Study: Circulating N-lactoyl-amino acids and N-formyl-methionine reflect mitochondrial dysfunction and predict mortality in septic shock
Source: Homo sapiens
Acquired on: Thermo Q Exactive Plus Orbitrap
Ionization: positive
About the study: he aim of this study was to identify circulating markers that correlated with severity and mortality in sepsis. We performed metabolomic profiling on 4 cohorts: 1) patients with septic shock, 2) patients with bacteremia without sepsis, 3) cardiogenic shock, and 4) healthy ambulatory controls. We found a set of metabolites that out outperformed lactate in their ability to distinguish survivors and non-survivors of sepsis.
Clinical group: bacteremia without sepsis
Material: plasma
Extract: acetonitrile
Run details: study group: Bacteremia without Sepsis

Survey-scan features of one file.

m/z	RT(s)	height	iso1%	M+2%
286.140	229	5.6e5	-	-
298.128	229	5.0e5	-	-
369.152	229	4.7e5	-	-
642.384	229	4.1e5	29	-
323.171	229	4.1e5	-	-
252.113	229	4.0e5	-	-
166.050	229	3.9e5	-	-
390.139	229	3.9e5	-	-
164.070	229	3.5e5	-	-
221.092	229	3.5e5	-	-
138.055	229	3.4e5	-	-
132.102	229	3.3e5	-	-
340.102	229	3.2e5	-	-
159.063	229	3.1e5	-	-
289.106	229	2.7e5	-	-
257.149	229	2.4e5	-	-
235.098	229	2.0e5	-	-
272.070	229	1.9e5	-	-
137.060	229	1.8e5	-	-
374.108	229	1.7e5	-	-
376.123	229	1.6e5	-	-
123.044	229	1.5e5	-	-
87.044	229	1.4e5	-	-
109.101	229	1.2e5	-	-
189.069	229	1.1e5	-	-
187.096	229	1.1e5	-	-
139.075	229	1.1e5	-	-
112.076	229	1.1e5	-	-
167.070	229	8.1e4	-	-
431.097	230	9.9e5	22	-
146.118	230	6.3e5	-	-
274.118	230	4.2e5	-	-
492.316	230	4.0e5	25	-
80.948	230	4.0e5	-	-
269.139	230	3.7e5	-	-
100.112	230	3.6e5	-	-
275.091	230	3.5e5	-	-
275.160	230	2.9e5	-	-
482.192	230	2.8e5	-	-
506.123	230	2.8e5	-	-
100.022	230	1.9e5	-	-
141.055	230	1.7e5	-	-
82.945	230	1.5e5	-	-
267.143	230	1.4e5	-	-
309.133	232	1.1e6	15	-
118.065	232	9.5e5	-	-
360.069	232	7.0e5	-	-
388.251	232	5.0e5	-	-
144.044	232	5.0e5	-	-
125.096	232	4.3e5	-	-
355.113	232	4.2e5	-	-
212.113	232	3.9e5	-	-
161.117	232	3.6e5	-	-
228.098	232	3.5e5	-	-
338.087	232	3.5e5	-	-
194.102	232	3.5e5	-	-
406.134	232	2.6e5	-	-
244.118	232	2.6e5	-	-
337.142	232	2.4e5	-	-
151.039	232	2.0e5	-	-
450.176	232	2.0e5	-	-
564.283	232	1.9e5	-	-
327.071	232	1.9e5	-	-
604.276	232	1.8e5	-	-
498.269	232	1.5e5	-	-
238.107	232	1.5e5	-	-
239.139	232	1.5e5	-	-
326.160	232	1.5e5	-	-
582.294	232	1.4e5	-	-
497.272	232	1.4e5	-	-
75.055	232	1.4e5	-	-
411.090	232	1.3e5	-	-
95.049	232	1.2e5	-	-
279.232	232	1.2e5	-	-
206.118	232	1.2e5	-	-
96.922	232	1.0e5	-	-
156.077	232	9.3e4	-	-
291.145	232	9.3e4	-	-
157.097	232	9.1e4	-	-
335.124	232	8.1e4	-	-
180.087	232	7.9e4	-	-
110.071	232	7.5e4	-	-
122.081	233	1.3e6	-	-
143.107	233	1.2e6	-	-
271.075	233	1.0e6	-	-
348.129	233	7.8e5	16	-
298.115	233	7.7e5	-	-
155.070	233	5.7e5	-	-
331.115	233	5.7e5	-	-
217.097	233	5.4e5	18	-
269.088	233	5.3e5	-	-
344.026	233	5.3e5	-	-
166.072	233	5.2e5	-	-
222.076	233	4.8e5	-	-
144.066	233	4.6e5	-	-
300.057	233	3.1e5	-	-
302.196	233	3.0e5	-	-
346.113	233	3.0e5	-	-
353.085	233	2.9e5	-	-
169.050	233	2.6e5	-	-
646.416	233	2.6e5	-	-
104.071	233	2.2e5	-	-
362.181	233	2.1e5	-	-
159.065	233	1.7e5	-	-
311.076	233	1.6e5	-	-
352.102	233	1.5e5	-	-
334.168	233	1.4e5	-	-
651.371	233	1.4e5	-	-
225.061	233	1.3e5	-	-
367.186	233	1.1e5	-	-
408.179	233	1.1e5	-	-
399.325	233	8.9e4	-	-
201.051	233	8.6e4	-	-
89.035	233	7.8e4	-	-
367.136	233	7.5e4	-	-
148.097	234	9.9e5	-	-
492.143	234	9.2e5	23	-
392.101	234	5.9e5	-	-
518.177	234	5.5e5	29	-
351.068	234	2.6e5	-	-
184.097	234	2.5e5	-	-
173.128	234	2.3e5	-	-
245.096	234	2.3e5	-	-
251.075	234	1.9e5	-	-
170.045	234	1.7e5	-	-
210.112	234	1.7e5	-	-
240.087	234	1.5e5	-	-
207.138	234	1.5e5	-	-
249.021	234	1.5e5	-	-
85.040	234	1.4e5	-	-
568.348	234	1.4e5	-	-
197.092	234	1.3e5	-	-
170.081	234	1.3e5	-	-
288.119	234	1.2e5	-	-
142.061	234	1.2e5	-	-
367.063	234	1.1e5	-	-
379.064	234	9.9e4	-	-
192.113	234	9.5e4	-	-
490.301	234	9.4e4	-	-
445.160	234	9.2e4	-	-
189.087	235	1.1e6	7	-
431.181	235	8.0e5	27	-
237.087	235	6.3e5	-	-
217.068	235	5.2e5	-	-
171.063	235	4.7e5	-	-
155.045	235	4.6e5	-	-
430.316	235	4.1e5	25	-
287.100	235	3.2e5	-	-
222.112	235	3.2e5	-	-
588.302	235	3.0e5	-	-
172.072	235	2.9e5	-	-
537.233	235	2.4e5	-	-
180.102	235	2.3e5	-	-
203.081	235	2.2e5	-	-
275.111	235	1.9e5	-	-
416.155	235	1.8e5	-	-
325.151	235	1.7e5	-	-
319.129	235	1.7e5	-	-
291.069	235	1.6e5	-	-
356.134	235	1.4e5	-	-
162.076	235	1.4e5	-	-
438.137	235	1.3e5	-	-
373.050	235	1.2e5	-	-
122.027	235	1.1e5	-	-
502.285	235	1.0e5	-	-
97.040	235	8.3e4	-	-
274.165	235	7.4e4	-	-
285.084	236	1.1e6	13	-
474.270	236	3.8e5	30	-
502.301	236	3.3e5	24	-
211.070	236	2.7e5	-	-
362.080	236	2.6e5	-	-
321.156	236	2.5e5	-	-
168.102	236	2.4e5	-	-
301.059	236	1.6e5	-	-
247.140	236	1.4e5	-	-
208.100	236	1.3e5	-	-
134.027	236	1.2e5	-	-
313.100	236	1.2e5	-	-
403.113	236	1.1e5	-	-
223.108	236	9.9e4	-	-
220.119	236	7.6e4	-	-
442.155	236	7.5e4	-	-
208.118	238	8.2e5	8	-
198.076	238	4.8e5	-	-
281.113	238	3.9e5	-	-
227.083	238	3.0e5	-	-
214.138	238	2.4e5	-	-
141.102	238	2.2e5	-	-
301.089	238	1.7e5	-	-
205.051	238	1.5e5	-	-
104.992	238	1.2e5	-	-
246.097	238	1.1e5	-	-
238.071	238	9.6e4	-	-
183.076	238	8.8e4	-	-
501.262	238	7.8e4	-	-
136.048	238	7.8e4	-	-
300.180	238	7.5e4	-	-
183.069	239	4.7e5	-	-
121.065	239	3.9e5	-	-
